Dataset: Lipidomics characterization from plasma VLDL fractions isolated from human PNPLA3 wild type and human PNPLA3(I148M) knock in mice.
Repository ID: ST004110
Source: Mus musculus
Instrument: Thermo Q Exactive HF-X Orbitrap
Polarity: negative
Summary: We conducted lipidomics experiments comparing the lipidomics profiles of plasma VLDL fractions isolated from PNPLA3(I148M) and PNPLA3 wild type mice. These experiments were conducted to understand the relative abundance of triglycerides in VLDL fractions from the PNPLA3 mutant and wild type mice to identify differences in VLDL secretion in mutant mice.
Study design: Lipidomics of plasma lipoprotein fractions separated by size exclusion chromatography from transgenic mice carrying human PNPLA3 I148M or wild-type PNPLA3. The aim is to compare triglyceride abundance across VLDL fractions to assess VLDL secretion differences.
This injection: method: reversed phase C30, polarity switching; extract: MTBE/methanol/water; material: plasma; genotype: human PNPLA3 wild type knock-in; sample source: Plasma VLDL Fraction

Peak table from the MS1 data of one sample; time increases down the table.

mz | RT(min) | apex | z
230.956 | 5.85 | 5.8e4 | -
249.117 | 5.86 | 7.2e4 | -
548.882 | 5.86 | 5.8e4 | -
552.942 | 5.89 | 8.5e4 | -
243.060 | 5.89 | 7.0e4 | -
346.860 | 5.92 | 7.0e4 | -
235.919 | 5.92 | 6.2e4 | -
248.831 | 5.94 | 6.5e4 | -
494.853 | 5.97 | 6.6e4 | -
229.008 | 5.97 | 6.4e4 | -
224.948 | 6.01 | 1.2e5 | -
316.961 | 6.04 | 6.0e4 | -
248.949 | 6.05 | 1.9e5 | -
236.930 | 6.07 | 6.2e4 | -
212.979 | 6.08 | 6.4e4 | -
490.859 | 6.08 | 6.2e4 | -
666.844 | 6.08 | 6.2e4 | -
632.883 | 6.10 | 9.5e4 | -
392.820 | 6.10 | 6.5e4 | -
248.932 | 6.10 | 6.4e4 | -
357.905 | 6.11 | 6.9e4 | -
638.813 | 6.13 | 7.5e4 | -
844.948 | 6.13 | 6.1e4 | -
346.997 | 6.14 | 6.6e4 | -
522.910 | 6.19 | 6.0e4 | -
248.827 | 6.20 | 7.5e4 | -
249.002 | 6.23 | 2.4e5 | -
212.965 | 6.25 | 6.0e4 | -
348.883 | 6.25 | 5.9e4 | -
210.884 | 6.28 | 1.5e5 | -
256.955 | 6.28 | 1.1e5 | -
236.930 | 6.28 | 9.6e4 | -
348.858 | 6.28 | 8.6e4 | -
285.909 | 6.28 | 7.8e4 | -
393.943 | 6.28 | 7.3e4 | -
362.876 | 6.28 | 5.9e4 | -
362.941 | 6.29 | 6.1e4 | -
346.885 | 6.29 | 6.1e4 | -
224.951 | 6.31 | 1.1e5 | -
304.914 | 6.32 | 7.4e4 | -
357.905 | 6.35 | 6.0e4 | -
242.176 | 6.37 | 6.1e4 | -
248.927 | 6.37 | 6.0e4 | -
229.051 | 6.38 | 6.8e4 | -
346.860 | 6.43 | 7.5e4 | -
249.117 | 6.44 | 7.6e4 | -
248.949 | 6.46 | 2.4e5 | -
571.893 | 6.46 | 7.5e4 | -
584.841 | 6.47 | 1.0e5 | -
248.730 | 6.49 | 1.1e5 | -
249.214 | 6.49 | 8.7e4 | -
619.870 | 6.49 | 7.7e4 | -
568.893 | 6.52 | 1.9e5 | -
640.810 | 6.52 | 1.5e5 | -
460.892 | 6.52 | 8.1e4 | -
262.989 | 6.52 | 7.2e4 | -
612.840 | 6.52 | 5.8e4 | -
227.028 | 6.52 | 5.8e4 | -
536.929 | 6.53 | 2.1e5 | -
538.927 | 6.53 | 1.9e5 | -
616.870 | 6.53 | 1.4e5 | -
554.939 | 6.53 | 1.1e5 | -
311.169 | 6.53 | 9.6e4 | -
688.787 | 6.53 | 9.0e4 | -
590.832 | 6.53 | 6.9e4 | -
376.068 | 6.53 | 6.8e4 | -
548.882 | 6.53 | 6.3e4 | -
458.895 | 6.55 | 1.2e5 | -
472.911 | 6.55 | 1.1e5 | -
670.839 | 6.55 | 9.5e4 | -
566.892 | 6.55 | 6.1e4 | -
642.807 | 6.56 | 1.6e5 | -
552.942 | 6.56 | 1.5e5 | -
658.820 | 6.56 | 1.4e5 | -
636.878 | 6.56 | 9.0e4 | -
660.817 | 6.56 | 6.1e4 | -
484.955 | 6.58 | 1.6e5 | -
239.067 | 6.58 | 9.2e4 | -
359.108 | 6.58 | 8.5e4 | -
249.120 | 6.58 | 7.9e4 | -
267.068 | 6.58 | 6.1e4 | -
249.964 | 6.59 | 9.5e4 | -
477.305 | 6.59 | 8.5e4 | -
840.947 | 6.59 | 6.2e4 | -
514.894 | 6.61 | 7.3e4 | -
582.883 | 6.61 | 7.2e4 | -
688.957 | 6.61 | 5.8e4 | -
544.848 | 6.64 | 5.7e4 | -
550.880 | 6.65 | 1.8e5 | -
354.302 | 6.65 | 1.3e5 | -
249.117 | 6.65 | 8.0e4 | -
500.906 | 6.67 | 1.3e5 | -
638.813 | 6.67 | 1.2e5 | -
243.060 | 6.67 | 9.6e4 | -
556.871 | 6.67 | 9.3e4 | -
574.818 | 6.67 | 8.8e4 | -
372.114 | 6.67 | 8.7e4 | -
505.904 | 6.67 | 8.7e4 | -
229.051 | 6.67 | 8.5e4 | -
378.933 | 6.68 | 6.0e4 | -
516.919 | 6.70 | 2.5e5 | -
236.930 | 6.70 | 1.2e5 | -
644.804 | 6.70 | 1.0e5 | -
668.842 | 6.70 | 1.0e5 | -
621.868 | 6.70 | 8.9e4 | -
598.922 | 6.70 | 7.4e4 | -
612.839 | 6.70 | 6.7e4 | -
624.859 | 6.71 | 2.1e5 | -
610.843 | 6.71 | 1.5e5 | -
550.945 | 6.71 | 1.5e5 | -
224.949 | 6.71 | 1.4e5 | -
466.945 | 6.71 | 1.2e5 | -
248.830 | 6.71 | 1.0e5 | -
508.869 | 6.71 | 8.3e4 | -
536.864 | 6.73 | 1.4e5 | -
212.910 | 6.74 | 2.4e5 | -
482.958 | 6.74 | 1.6e5 | -
634.881 | 6.74 | 1.4e5 | -
514.922 | 6.74 | 1.3e5 | -
542.853 | 6.74 | 9.4e4 | -
623.865 | 6.74 | 7.7e4 | -
540.858 | 6.76 | 1.7e5 | -
456.898 | 6.76 | 1.0e5 | -
607.852 | 6.76 | 7.6e4 | -
362.876 | 6.76 | 6.1e4 | -
572.822 | 6.77 | 8.1e4 | -
490.859 | 6.80 | 8.6e4 | -
212.965 | 6.80 | 6.9e4 | -
844.948 | 6.81 | 1.1e5 | -
534.867 | 6.81 | 6.6e4 | -
492.856 | 6.83 | 9.6e4 | -
600.919 | 6.84 | 9.0e4 | -
763.605 | 6.84 | 6.2e4 | -
602.854 | 6.86 | 1.4e5 | -
486.952 | 6.86 | 9.2e4 | -
548.883 | 6.86 | 7.7e4 | -
334.026 | 6.86 | 7.5e4 | -
666.845 | 6.86 | 7.5e4 | -
566.892 | 6.86 | 6.7e4 | -
602.916 | 6.86 | 5.9e4 | -
470.939 | 6.87 | 2.0e5 | -
249.010 | 6.87 | 1.6e5 | -
247.795 | 6.87 | 9.6e4 | -
208.072 | 6.87 | 8.3e4 | -
532.932 | 6.87 | 7.2e4 | -
369.879 | 6.87 | 6.5e4 | -
249.964 | 6.89 | 1.0e5 | -
470.913 | 6.89 | 7.8e4 | -
250.980 | 6.89 | 7.6e4 | -
508.868 | 6.89 | 6.5e4 | -
301.526 | 6.89 | 6.3e4 | -
236.930 | 6.90 | 9.6e4 | -
249.116 | 6.90 | 9.0e4 | -
285.909 | 6.90 | 8.7e4 | -
242.176 | 6.92 | 9.2e4 | -
506.872 | 6.92 | 8.9e4 | -
256.955 | 6.92 | 8.2e4 | -
330.112 | 6.92 | 6.6e4 | -
494.853 | 6.93 | 8.8e4 | -
244.114 | 6.95 | 7.0e4 | -
249.214 | 6.96 | 6.4e4 | -
575.889 | 6.96 | 5.8e4 | -
367.135 | 6.99 | 6.0e4 | -
621.868 | 7.01 | 8.9e4 | -
538.861 | 7.02 | 1.9e5 | -
504.878 | 7.02 | 9.3e4 | -
325.184 | 7.02 | 8.5e4 | -
571.894 | 7.02 | 7.7e4 | -
299.098 | 7.02 | 6.7e4 | -
201.099 | 7.02 | 6.5e4 | -
357.064 | 7.02 | 6.3e4 | -
554.874 | 7.04 | 1.8e5 | -
584.841 | 7.04 | 9.1e4 | -
294.954 | 7.04 | 7.1e4 | -
249.014 | 7.05 | 9.0e4 | -
619.871 | 7.05 | 6.9e4 | -
748.620 | 7.05 | 6.2e4 | -
471.943 | 7.05 | 5.9e4 | -
508.869 | 7.06 | 6.2e4 | -
248.730 | 7.08 | 1.1e5 | -
632.884 | 7.08 | 1.1e5 | -
589.903 | 7.08 | 6.0e4 | -
532.932 | 7.08 | 6.0e4 | -
472.936 | 7.09 | 1.4e5 | -
224.946 | 7.09 | 1.1e5 | -
838.948 | 7.09 | 5.8e4 | -
443.151 | 7.11 | 5.8e4 | -
534.931 | 7.13 | 1.2e5 | -
468.942 | 7.14 | 2.3e5 | -
494.853 | 7.14 | 7.8e4 | -
229.008 | 7.14 | 6.4e4 | -
460.892 | 7.15 | 1.1e5 | -
249.964 | 7.15 | 8.8e4 | -
585.910 | 7.15 | 7.0e4 | -
325.184 | 7.17 | 1.0e5 | -
262.990 | 7.17 | 8.7e4 | -
763.605 | 7.17 | 7.9e4 | -
249.118 | 7.20 | 1.0e5 | -
522.910 | 7.20 | 9.6e4 | -
369.879 | 7.20 | 8.8e4 | -
688.957 | 7.20 | 8.5e4 | -
715.615 | 7.20 | 7.4e4 | -
590.898 | 7.21 | 1.1e5 | -
588.835 | 7.21 | 9.8e4 | -
573.891 | 7.21 | 8.8e4 | -
727.649 | 7.21 | 8.7e4 | -
362.941 | 7.21 | 5.9e4 | -
508.893 | 7.23 | 1.2e5 | -
242.176 | 7.23 | 8.6e4 | -
372.114 | 7.23 | 8.1e4 | -
256.955 | 7.23 | 6.9e4 | -
744.599 | 7.23 | 6.5e4 | -
587.907 | 7.24 | 9.4e4 | -
250.980 | 7.24 | 8.4e4 | -
249.964 | 7.24 | 7.7e4 | -
598.923 | 7.24 | 7.6e4 | -
534.867 | 7.24 | 7.4e4 | -
623.865 | 7.24 | 7.2e4 | -
605.855 | 7.24 | 6.1e4 | -
506.872 | 7.26 | 9.6e4 | -
644.805 | 7.26 | 8.9e4 | -
582.909 | 7.27 | 1.6e5 | -
576.882 | 7.27 | 1.1e5 | -
480.960 | 7.27 | 7.8e4 | -
743.596 | 7.29 | 1.2e5 | -
548.948 | 7.29 | 9.1e4 | -
540.924 | 7.30 | 1.1e5 | -
359.108 | 7.30 | 6.8e4 | -
572.822 | 7.30 | 6.5e4 | -
735.583 | 7.32 | 1.5e5 | 1
248.831 | 7.32 | 1.0e5 | -
600.919 | 7.32 | 8.6e4 | -
249.214 | 7.32 | 8.5e4 | -
660.818 | 7.32 | 6.1e4 | -
532.931 | 7.32 | 5.7e4 | -
250.160 | 7.33 | 1.1e5 | -
452.923 | 7.33 | 1.0e5 | -
247.795 | 7.33 | 9.1e4 | -
666.845 | 7.33 | 9.1e4 | -
467.948 | 7.33 | 6.7e4 | -
472.911 | 7.33 | 6.5e4 | -
372.128 | 7.33 | 6.4e4 | -
506.897 | 7.35 | 2.1e5 | -
210.884 | 7.35 | 1.7e5 | -
424.889 | 7.35 | 8.8e4 | -
353.955 | 7.35 | 7.1e4 | -
814.602 | 7.36 | 2.0e5 | -
331.973 | 7.36 | 1.3e5 | -
224.945 | 7.36 | 9.6e4 | -
650.831 | 7.36 | 9.1e4 | -
230.041 | 7.36 | 6.8e4 | -
638.813 | 7.38 | 1.3e5 | -
688.787 | 7.38 | 1.1e5 | -
522.910 | 7.38 | 8.1e4 | -
384.949 | 7.38 | 7.7e4 | -
245.989 | 7.38 | 7.1e4 | -
357.064 | 7.38 | 6.8e4 | -
737.582 | 7.38 | 6.8e4 | -
686.790 | 7.38 | 5.9e4 | -
762.602 | 7.39 | 1.2e5 | -
325.184 | 7.39 | 8.4e4 | -
249.964 | 7.41 | 8.1e4 | -
378.932 | 7.42 | 5.9e4 | -
726.646 | 7.44 | 2.4e5 | -
793.630 | 7.44 | 1.0e5 | -
602.916 | 7.44 | 5.9e4 | -
586.838 | 7.45 | 1.2e5 | -
566.892 | 7.45 | 6.0e4 | -
235.919 | 7.47 | 7.5e4 | -
346.861 | 7.47 | 6.5e4 | -
530.934 | 7.47 | 6.3e4 | -
208.072 | 7.48 | 9.0e4 | -
552.877 | 7.50 | 2.5e5 | -
248.828 | 7.54 | 1.0e5 | -
249.964 | 7.54 | 8.5e4 | -
587.907 | 7.54 | 7.9e4 | -
574.819 | 7.54 | 6.1e4 | -
248.937 | 7.55 | 1.8e5 | -
343.124 | 7.57 | 6.2e4 | -
736.586 | 7.58 | 8.4e4 | -
763.605 | 7.58 | 6.9e4 | -
250.160 | 7.60 | 8.9e4 | -
224.946 | 7.61 | 1.2e5 | -
670.838 | 7.61 | 6.6e4 | -
793.630 | 7.64 | 1.1e5 | -
248.730 | 7.64 | 1.1e5 | -
690.784 | 7.64 | 9.3e4 | -
249.964 | 7.64 | 8.5e4 | -
514.894 | 7.66 | 8.0e4 | -
294.954 | 7.66 | 8.0e4 | -
362.941 | 7.67 | 8.6e4 | -
346.997 | 7.67 | 8.4e4 | -
479.321 | 7.69 | 2.0e5 | 1
652.829 | 7.69 | 2.0e5 | -
727.650 | 7.70 | 1.3e5 | -
623.865 | 7.70 | 6.3e4 | -
248.831 | 7.72 | 9.1e4 | -
572.822 | 7.72 | 7.1e4 | -
666.845 | 7.73 | 6.6e4 | -
212.979 | 7.75 | 1.2e5 | -
256.955 | 7.75 | 8.6e4 | -
655.829 | 7.75 | 7.8e4 | -
357.064 | 7.75 | 5.9e4 | -
325.184 | 7.76 | 7.7e4 | -
424.889 | 7.76 | 6.7e4 | -
249.116 | 7.80 | 9.2e4 | -
369.879 | 7.80 | 7.3e4 | -
794.632 | 7.83 | 5.9e4 | -
249.214 | 7.85 | 7.7e4 | -
574.819 | 7.85 | 6.1e4 | -
548.948 | 7.86 | 7.1e4 | -
201.099 | 7.88 | 9.0e4 | -
572.821 | 7.88 | 5.8e4 | -
367.135 | 7.94 | 6.2e4 | -
229.008 | 7.97 | 6.8e4 | -
393.943 | 7.97 | 6.3e4 | -
249.964 | 7.98 | 7.2e4 | -
250.981 | 7.98 | 6.7e4 | -
311.048 | 7.98 | 6.2e4 | -
602.853 | 8.00 | 7.1e4 | -
353.955 | 8.01 | 7.0e4 | -
540.924 | 8.01 | 6.8e4 | -
486.952 | 8.01 | 6.4e4 | -
245.989 | 8.01 | 6.2e4 | -
250.160 | 8.03 | 8.7e4 | -
294.954 | 8.04 | 7.3e4 | -
244.114 | 8.06 | 1.1e5 | -
219.098 | 8.06 | 6.8e4 | -
399.960 | 8.06 | 6.0e4 | -
492.856 | 8.08 | 7.5e4 | -
396.892 | 8.08 | 7.2e4 | -
415.925 | 8.08 | 5.9e4 | -
249.964 | 8.10 | 7.4e4 | -
242.176 | 8.11 | 8.7e4 | -
490.859 | 8.11 | 7.0e4 | -
304.914 | 8.11 | 6.8e4 | -
600.919 | 8.11 | 6.1e4 | -
330.112 | 8.11 | 5.8e4 | -
359.108 | 8.13 | 9.5e4 | -
248.937 | 8.14 | 2.1e5 | -
248.829 | 8.16 | 9.3e4 | -
576.883 | 8.19 | 5.8e4 | -
247.795 | 8.22 | 7.8e4 | -
508.894 | 8.23 | 6.8e4 | -
493.337 | 8.25 | 1.2e5 | -
231.048 | 8.25 | 8.0e4 | -
376.068 | 8.25 | 8.0e4 | -
743.595 | 8.26 | 6.9e4 | -
542.853 | 8.26 | 6.2e4 | -
267.068 | 8.28 | 7.3e4 | -
634.881 | 8.28 | 6.2e4 | -
636.878 | 8.28 | 6.1e4 | -
242.176 | 8.29 | 8.7e4 | -
249.115 | 8.29 | 7.4e4 | -
582.882 | 8.29 | 6.7e4 | -
219.098 | 8.29 | 6.5e4 | -
243.060 | 8.32 | 8.8e4 | -
492.856 | 8.32 | 6.7e4 | -
280.090 | 8.32 | 6.4e4 | -
330.112 | 8.32 | 5.9e4 | -
736.586 | 8.34 | 7.0e4 | -
556.871 | 8.34 | 6.4e4 | -
325.185 | 8.35 | 8.5e4 | -
690.784 | 8.35 | 6.4e4 | -
372.114 | 8.37 | 8.1e4 | -
668.842 | 8.37 | 6.9e4 | -
548.948 | 8.37 | 6.6e4 | -
249.119 | 8.38 | 8.9e4 | -
540.924 | 8.38 | 8.2e4 | -
638.813 | 8.38 | 7.4e4 | -
600.919 | 8.38 | 6.0e4 | -
249.964 | 8.39 | 1.0e5 | -
359.108 | 8.39 | 8.4e4 | -
573.890 | 8.39 | 6.1e4 | -
514.894 | 8.41 | 1.1e5 | -
466.945 | 8.41 | 9.0e4 | -
253.145 | 8.41 | 8.5e4 | -
362.941 | 8.41 | 7.4e4 | -
239.903 | 8.41 | 6.1e4 | -
632.883 | 8.41 | 5.8e4 | -
590.898 | 8.42 | 8.2e4 | -
249.009 | 8.44 | 1.8e5 | -
294.954 | 8.44 | 7.5e4 | -
576.883 | 8.45 | 9.1e4 | -
534.932 | 8.47 | 7.4e4 | -
343.124 | 8.48 | 1.1e5 | -
458.895 | 8.48 | 7.8e4 | -
456.898 | 8.50 | 8.7e4 | -
249.964 | 8.51 | 9.6e4 | -
602.854 | 8.51 | 7.6e4 | -
256.955 | 8.51 | 6.0e4 | -
621.868 | 8.53 | 6.7e4 | -
250.981 | 8.54 | 1.4e5 | -
248.730 | 8.54 | 1.1e5 | -
500.907 | 8.54 | 9.3e4 | -
362.876 | 8.54 | 7.8e4 | -
424.889 | 8.54 | 6.5e4 | -
548.949 | 8.54 | 6.3e4 | -
212.965 | 8.56 | 7.8e4 | -
492.856 | 8.56 | 6.7e4 | -
